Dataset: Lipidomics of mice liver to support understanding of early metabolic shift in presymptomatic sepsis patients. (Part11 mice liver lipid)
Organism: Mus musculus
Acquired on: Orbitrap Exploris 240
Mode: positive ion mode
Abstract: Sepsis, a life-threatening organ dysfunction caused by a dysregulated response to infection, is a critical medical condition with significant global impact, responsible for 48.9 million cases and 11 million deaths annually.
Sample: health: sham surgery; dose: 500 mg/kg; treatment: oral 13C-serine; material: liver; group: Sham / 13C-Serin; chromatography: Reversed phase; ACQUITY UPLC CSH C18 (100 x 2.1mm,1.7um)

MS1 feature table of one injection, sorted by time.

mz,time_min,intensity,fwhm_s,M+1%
862.251,11.40,4.7e5,10,73
855.150,11.40,1.9e5,10,-
857.148,11.40,1.6e5,10,48
712.587,11.42,2.5e5,9,48
684.557,11.43,6.3e5,11,47
689.512,11.43,4.3e5,11,51
705.485,11.43,3.0e5,11,64
856.150,11.43,1.8e5,11,-
712.289,11.44,2.0e5,10,66
758.570,11.48,4.2e5,3,-
796.622,11.54,7.5e5,15,48
658.541,11.57,1.7e5,15,-
984.236,11.57,1.6e5,13,-
985.236,11.58,1.6e5,15,86
782.569,11.60,7.0e5,15,51
774.253,11.63,1.4e5,19,74
708.512,11.67,9.6e5,13,55
803.626,11.67,1.4e5,11,-
738.550,11.68,4.0e5,15,-
663.454,11.70,1.2e6,12,50
702.543,11.70,2.7e5,12,-
722.528,11.71,4.1e5,14,-
816.551,11.72,2.0e5,11,42
770.569,11.77,1.2e6,12,50
689.512,11.77,8.3e5,11,53
705.486,11.77,7.0e5,11,49
1044.203,11.77,3.5e5,17,101
684.556,11.78,1.1e6,12,48
712.588,11.78,5.6e5,9,52
726.603,11.78,1.7e5,11,57
838.632,11.91,1.3e6,14,58
774.538,11.91,1.7e5,11,51
812.616,11.94,3.8e5,17,56
840.639,11.94,2.3e5,15,-
862.632,12.00,3.3e5,14,-
759.638,12.03,8.7e5,14,54
772.621,12.03,7.5e5,15,-
785.653,12.04,7.0e5,14,52
863.636,12.05,2.1e5,13,54
1014.267,12.06,3.0e5,11,56
